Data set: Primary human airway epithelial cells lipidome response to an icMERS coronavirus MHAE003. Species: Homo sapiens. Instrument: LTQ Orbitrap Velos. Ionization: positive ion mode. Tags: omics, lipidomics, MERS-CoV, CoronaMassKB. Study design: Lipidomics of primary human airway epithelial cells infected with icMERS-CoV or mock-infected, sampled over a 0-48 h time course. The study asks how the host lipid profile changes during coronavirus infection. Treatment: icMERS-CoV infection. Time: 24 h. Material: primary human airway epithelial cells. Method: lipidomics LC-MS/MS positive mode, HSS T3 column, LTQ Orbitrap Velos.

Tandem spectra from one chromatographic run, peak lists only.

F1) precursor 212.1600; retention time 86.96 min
98.1185	14
105.1206	3
112.0513	8
114.1456	48
126.8950	7
135.1601	4
150.1514	16
152.1909	100
156.0875	35
170.1654	84
171.0854	4
177.1859	20
195.2279	46

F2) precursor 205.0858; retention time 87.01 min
103.1149	4
146.0829	11
147.1119	7
149.9697	8
163.1393	100
164.1440	12
176.1426	3
188.2170	6

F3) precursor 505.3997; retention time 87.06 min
389.4364	8
417.5041	8
420.4367	12
421.3302	13
431.3193	11
442.4038	11
445.3505	31
446.2699	15
447.4683	18
459.4842	8
460.7083	13
461.4475	9
462.2493	9
463.4985	9
469.6762	14
487.5955	100
488.3471	40
497.0891	39

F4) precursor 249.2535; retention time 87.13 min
118.2002	33
132.1628	100
132.7929	11
192.2858	3
231.2439	4

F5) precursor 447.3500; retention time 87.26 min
141.1052	49
148.9669	7
235.2855	9
287.8197	6
289.2029	100
307.2834	26
343.0290	3
361.3759	3
362.0952	6
363.1496	5
387.2185	18
388.2227	5
389.3174	9
390.2408	4
429.4468	26
430.3855	7
431.2407	27

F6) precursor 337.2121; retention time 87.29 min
179.1971	18
181.0744	12
185.1317	11
193.1939	19
207.2332	13
220.8798	13
221.7610	16
249.2490	37
251.3070	23
255.1749	22
263.7598	32
277.3343	100
278.3314	7
285.0092	11
293.3466	21
295.2905	42
296.3053	15
307.7812	15

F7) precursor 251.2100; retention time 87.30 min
154.0803	100
154.8088	10
179.2109	21
209.2589	8
233.2973	36
234.2206	22
235.1294	4

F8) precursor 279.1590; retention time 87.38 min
149.1019	18
205.2127	100

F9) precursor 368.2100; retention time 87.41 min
132.1350	100
308.3517	3

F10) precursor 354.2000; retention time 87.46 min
103.1026	100
175.1346	72
337.3580	45

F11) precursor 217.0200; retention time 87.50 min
59.0774	15
133.1586	8
141.0267	9
156.1785	27
157.1340	100
158.0941	37
158.9741	7
161.0900	15
169.1931	4
176.0997	45
176.9364	3
198.2290	18
201.1476	6

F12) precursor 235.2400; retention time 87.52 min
132.1630	44
135.1493	5
145.0549	3
147.1526	3
153.1716	29
175.1222	44
176.2234	10
178.2148	98
179.1624	6
191.1611	6
192.1913	14
193.1106	100
206.2443	4
207.2098	7
217.2473	65
218.1505	12

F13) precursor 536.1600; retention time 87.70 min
149.0448	41
167.0553	17
221.0837	9
223.0633	10
281.0510	53
299.0616	100
320.9191	14
322.9148	7
341.0178	7
344.9760	13
358.8435	7
359.0282	14
415.0362	54
417.8569	35
434.8599	7
451.8617	10
476.8698	82
503.1069	10

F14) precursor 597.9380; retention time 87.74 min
441.5247	10
453.4510	11
481.8040	10
485.4623	14
513.0624	60
513.7873	16
527.4003	10
537.4706	29
538.3113	64
539.7527	48
540.6290	28
548.0844	10
552.7593	15
554.4824	11
570.8915	13
579.8654	58
580.6979	100
581.6644	72

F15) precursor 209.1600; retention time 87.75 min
138.1325	3
149.0536	59
152.1653	21
153.0605	4
167.0047	34
167.8112	6
189.9598	6
191.1268	100
192.1281	9

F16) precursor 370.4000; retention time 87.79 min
185.2300	12
195.2124	10
253.2339	11
269.1954	11
285.1222	46
286.3226	11
288.3576	14
298.2859	19
311.3558	20
312.2720	33
313.1703	19
314.1954	12
324.4039	18
328.3239	33
329.0762	70
342.4013	19
353.4196	100
362.3813	17

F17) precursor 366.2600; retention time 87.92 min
154.1741	14
184.2242	4
232.1418	8
250.9864	5
279.2228	7
281.2616	14
283.3118	7
296.2429	5
306.3065	23
308.2694	14
309.2581	18
318.3871	5
323.2543	10
324.1776	8
330.2880	5
337.6533	5
348.4211	100
349.4200	43

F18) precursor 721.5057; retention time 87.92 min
146.9828	4
184.0732	100
185.0766	10
469.1964	4
595.3382	5

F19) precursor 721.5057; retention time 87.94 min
184.0224	56
533.6311	17
595.5838	50
597.7816	30
617.2736	17
636.4996	16
637.3181	20
660.9873	25
661.6638	42
662.4617	21
663.6298	53
675.8973	16
677.7726	26
685.6632	16
686.6707	28
703.1362	52
703.9246	100
704.8606	48

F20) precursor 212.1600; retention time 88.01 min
96.9981	4
115.1568	3
126.0776	60
126.9660	4
137.0026	7
138.0817	7
152.1046	37
154.1324	100
155.1254	89
156.0557	9
168.9041	3
194.2169	70

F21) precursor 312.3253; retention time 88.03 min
89.0817	5
118.0837	18
139.1608	8
179.1062	9
195.2213	4
197.1988	8
222.2580	11
224.1755	7
226.0171	15
227.1501	100
228.7796	5
231.2063	6
234.2796	7
241.7568	4
254.3190	18
269.3015	31
270.2586	16
274.8868	7

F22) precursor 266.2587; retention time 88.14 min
97.0221	12
112.1460	14
113.8518	21
125.1211	15
126.0821	44
132.1011	8
136.0630	11
139.1755	13
168.1776	45
171.1622	16
196.2236	15
205.0458	26
210.1976	30
224.0691	100
232.8858	13
238.2675	25
249.2558	92
250.1227	33

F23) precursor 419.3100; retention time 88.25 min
149.0233	23
359.8388	5
360.8384	100
378.8498	5

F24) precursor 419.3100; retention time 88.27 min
127.1068	49
149.1053	13
261.2575	3
273.9770	4
275.1858	100
275.8074	4
293.3152	38
334.2776	4
335.4099	4
359.2176	12
360.3019	6
361.2592	7
363.3065	4
375.4421	4
377.2704	5
383.4571	3
401.3859	31
402.3585	11

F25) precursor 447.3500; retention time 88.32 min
141.1264	61
149.1489	7
289.1873	100
290.0883	5
307.3477	27
343.2868	6
349.4038	3
362.3264	5
363.1913	4
373.4261	5
387.3372	8
388.0815	4
389.3899	12
401.4822	4
403.3128	7
412.4258	3
429.5174	31
431.3486	26

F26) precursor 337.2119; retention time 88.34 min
125.0706	3
171.0363	3
206.2654	3
237.3008	3
239.2544	7
253.2196	14
257.1749	3
266.3021	5
292.2781	5
293.3472	5
296.3360	4
302.2662	4
319.3752	100
320.3383	27

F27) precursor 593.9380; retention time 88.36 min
419.9693	16
489.4856	6
509.3886	19
519.3586	8
532.8320	11
534.0486	100
534.7793	22
535.5811	21
536.6708	13
537.6693	8
547.5911	6
550.5908	13
551.5861	6
558.6735	10
575.7310	50
576.7981	85
577.5806	15
585.4745	32

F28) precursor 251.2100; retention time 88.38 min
108.0864	3
133.1567	8
138.1820	4
139.1378	10
154.1970	100
154.8604	14
234.2399	26

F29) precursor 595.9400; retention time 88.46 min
419.9771	15
479.1002	17
482.4478	3
511.3165	4
535.1881	10
536.1103	100
537.3884	7
538.0391	24
550.0583	3
550.8889	3
552.3430	3
554.1103	3
577.7272	21
578.7097	23
579.7062	5

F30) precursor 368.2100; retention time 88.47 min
132.1549	100
308.1684	4
351.3446	7
